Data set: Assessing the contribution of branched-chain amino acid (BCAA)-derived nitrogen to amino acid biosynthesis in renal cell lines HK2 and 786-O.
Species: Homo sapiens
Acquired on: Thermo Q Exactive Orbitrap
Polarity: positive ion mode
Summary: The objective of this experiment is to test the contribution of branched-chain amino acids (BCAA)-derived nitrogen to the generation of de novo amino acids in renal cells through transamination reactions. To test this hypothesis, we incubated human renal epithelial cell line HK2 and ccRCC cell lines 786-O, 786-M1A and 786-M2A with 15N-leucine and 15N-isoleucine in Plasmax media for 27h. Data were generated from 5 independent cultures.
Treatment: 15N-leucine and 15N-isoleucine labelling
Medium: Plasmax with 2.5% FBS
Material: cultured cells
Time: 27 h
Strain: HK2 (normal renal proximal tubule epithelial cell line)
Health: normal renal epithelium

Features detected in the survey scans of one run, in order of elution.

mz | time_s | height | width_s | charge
247.177 | 887 | 1.3e5 | 12 | -
216.631 | 888 | 3.4e5 | 14 | -
275.207 | 889 | 1.7e5 | 21 | -
335.156 | 889 | 1.4e5 | 56 | -
144.065 | 891 | 1.0e5 | 184 | -
707.078 | 893 | 1.6e5 | 9 | -
711.359 | 893 | 9.5e4 | 7 | -
338.265 | 894 | 9.7e4 | 173 | -
188.175 | 897 | 3.1e5 | 42 | -
139.050 | 897 | 1.3e5 | 13 | -
344.227 | 898 | 1.1e5 | 189 | -
145.097 | 898 | 1.0e5 | 190 | -
202.068 | 900 | 9.6e4 | 42 | -
157.169 | 901 | 1.3e6 | 265 | -
428.035 | 901 | 1.5e5 | 13 | -
706.079 | 901 | 1.4e5 | 29 | -
261.191 | 902 | 1.6e5 | 20 | -
487.212 | 904 | 9.7e4 | 13 | -
523.996 | 905 | 1.5e5 | 66 | -
239.148 | 906 | 1.4e5 | 205 | -
212.062 | 906 | 1.1e5 | 63 | -
240.170 | 906 | 1.1e5 | 113 | -
139.050 | 908 | 1.7e5 | 18 | -
158.165 | 909 | 1.8e5 | 199 | -
127.086 | 909 | 1.3e5 | 194 | -
220.177 | 909 | 1.1e5 | 186 | -
332.184 | 910 | 2.6e5 | 195 | -
715.637 | 910 | 1.1e5 | 8 | 3
169.094 | 912 | 4.1e5 | 18 | -
618.694 | 912 | 3.0e5 | 12 | -
340.188 | 912 | 1.3e5 | 13 | -
358.199 | 913 | 1.0e6 | 13 | 1
84.081 | 913 | 5.0e5 | 12 | -
128.070 | 913 | 4.4e5 | 21 | -
320.242 | 913 | 2.7e5 | 340 | -
212.105 | 913 | 1.7e5 | 26 | -
212.127 | 913 | 1.5e5 | 29 | -
155.046 | 913 | 1.4e5 | 195 | -
98.984 | 914 | 9.1e5 | 39 | -
129.102 | 914 | 3.7e5 | 17 | -
